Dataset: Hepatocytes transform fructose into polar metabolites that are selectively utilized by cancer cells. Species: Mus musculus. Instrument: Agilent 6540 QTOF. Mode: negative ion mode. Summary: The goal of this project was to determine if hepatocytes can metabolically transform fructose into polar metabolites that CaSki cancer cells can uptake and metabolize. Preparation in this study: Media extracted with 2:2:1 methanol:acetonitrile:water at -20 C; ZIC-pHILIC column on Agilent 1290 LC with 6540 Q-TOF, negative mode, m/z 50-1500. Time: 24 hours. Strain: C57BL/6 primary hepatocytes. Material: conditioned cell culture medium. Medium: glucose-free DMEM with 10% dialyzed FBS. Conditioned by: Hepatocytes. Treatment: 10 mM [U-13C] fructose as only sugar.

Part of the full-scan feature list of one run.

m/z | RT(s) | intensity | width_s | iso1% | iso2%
286.095 | 535 | 7.7e2 | 6 | - | -
169.102 | 535 | 6.9e2 | 12 | - | -
294.184 | 536 | 1.1e3 | 8 | - | -
194.032 | 536 | 6.9e2 | 10 | - | -
204.916 | 536 | 6.4e2 | 15 | - | -
176.048 | 536 | 6.3e2 | 13 | - | -
440.984 | 536 | 6.1e2 | 13 | - | -
126.057 | 538 | 9.1e2 | 10 | - | -
426.841 | 538 | 7.4e2 | 17 | - | -
139.003 | 538 | 7.2e2 | 11 | - | -
132.869 | 538 | 6.7e2 | 10 | - | -
64.953 | 538 | 6.2e2 | 9 | - | -
135.034 | 539 | 9.0e2 | 9 | - | -
290.991 | 539 | 6.9e2 | 19 | - | -
166.964 | 540 | 1.0e3 | 10 | - | -
178.847 | 540 | 9.7e2 | 8 | - | -
175.985 | 540 | 8.0e2 | 14 | - | -
170.090 | 540 | 5.8e2 | 8 | - | -
147.034 | 541 | 2.0e3 | 10 | - | -
321.110 | 541 | 1.5e3 | 8 | - | -
214.834 | 541 | 8.0e2 | 38 | - | -
304.135 | 541 | 7.7e2 | 7 | - | -
174.024 | 541 | 7.1e2 | 8 | - | -
171.065 | 541 | 7.0e2 | 5 | - | -
167.065 | 542 | 1.3e3 | 9 | - | -
350.869 | 542 | 5.9e2 | 10 | - | -
239.142 | 543 | 6.8e2 | 7 | - | -
235.958 | 543 | 6.5e2 | 8 | - | -
544.971 | 544 | 7.1e2 | 24 | - | -
319.105 | 544 | 6.7e2 | 6 | - | -
251.962 | 544 | 6.7e2 | 9 | - | -
194.906 | 544 | 6.5e2 | 7 | - | -
135.030 | 544 | 6.1e2 | 17 | - | -
329.137 | 544 | 6.0e2 | 6 | - | -
272.988 | 544 | 5.7e2 | 12 | - | -
328.030 | 545 | 9.8e2 | 9 | - | -
324.098 | 545 | 5.6e2 | 10 | - | -
230.989 | 546 | 1.1e3 | 11 | - | -
117.956 | 546 | 7.6e2 | 7 | - | -
198.955 | 546 | 6.5e2 | 16 | - | -
107.936 | 546 | 6.4e2 | 34 | - | -
309.137 | 547 | 1.3e3 | 18 | - | -
294.181 | 547 | 1.0e3 | 16 | - | -
104.001 | 547 | 9.1e2 | 59 | - | -
212.835 | 547 | 7.1e2 | 4 | - | -
172.903 | 547 | 6.6e2 | 34 | - | -
428.844 | 547 | 6.3e2 | 11 | - | -
169.099 | 547 | 5.9e2 | 9 | - | -
306.079 | 548 | 1.8e3 | 17 | - | -
175.058 | 548 | 1.3e3 | 24 | - | -
95.062 | 548 | 8.0e2 | 11 | - | -
594.964 | 549 | 6.8e2 | 23 | - | -
182.992 | 550 | 1.1e3 | 9 | - | -
426.845 | 550 | 7.8e2 | 18 | - | -
212.913 | 551 | 9.4e2 | 8 | - | -
205.075 | 551 | 7.6e2 | 20 | - | -
325.187 | 551 | 7.5e2 | 16 | - | -
390.989 | 551 | 6.0e2 | 38 | - | -
184.002 | 552 | 1.0e3 | 7 | - | -
237.126 | 552 | 8.7e2 | 28 | - | -
214.839 | 552 | 8.2e2 | 9 | - | -
209.043 | 552 | 8.1e2 | 5 | - | -
268.012 | 552 | 7.9e2 | 11 | - | -
488.967 | 553 | 8.6e2 | 54 | - | -
184.065 | 553 | 7.5e2 | 13 | - | -
128.037 | 554 | 1.7e3 | 18 | - | -
240.996 | 554 | 8.5e2 | 16 | - | -
320.016 | 555 | 1.7e3 | 11 | - | -
168.033 | 555 | 1.7e3 | 11 | - | -
151.063 | 555 | 1.1e3 | 13 | - | -
301.119 | 555 | 1.0e3 | 9 | - | -
315.090 | 555 | 7.1e2 | 10 | - | -
490.967 | 556 | 1.2e3 | 11 | - | -
162.953 | 556 | 7.7e2 | 33 | - | -
102.055 | 556 | 6.1e2 | 6 | - | -
270.987 | 556 | 6.0e2 | 9 | - | -
111.002 | 557 | 6.7e2 | 18 | - | -
257.944 | 557 | 6.2e2 | 4 | - | -
158.993 | 558 | 8.7e2 | 18 | - | -
208.058 | 558 | 8.0e2 | 7 | - | -
199.060 | 558 | 6.5e2 | 9 | - | -
282.989 | 558 | 6.2e2 | 11 | - | -
280.989 | 559 | 1.1e3 | 46 | - | -
438.969 | 559 | 1.0e3 | 35 | - | -
193.036 | 559 | 7.5e2 | 13 | - | -
176.846 | 559 | 7.5e2 | 36 | - | -
256.242 | 559 | 5.9e2 | 9 | - | -
291.136 | 560 | 1.0e3 | 6 | - | -
313.113 | 560 | 8.1e2 | 9 | - | -
239.140 | 560 | 6.4e2 | 6 | - | -
319.029 | 561 | 1.5e3 | 9 | - | -
155.066 | 561 | 1.4e3 | 22 | - | -
167.057 | 561 | 8.6e2 | 7 | - | -
257.941 | 561 | 7.9e2 | 9 | - | -
212.836 | 561 | 6.6e2 | 10 | - | -
163.032 | 562 | 8.4e2 | 8 | - | -
194.993 | 563 | 1.5e3 | 11 | - | -
175.064 | 563 | 1.4e3 | 17 | - | -
182.995 | 563 | 1.1e3 | 15 | - | -
248.076 | 563 | 1.1e3 | 26 | - | -
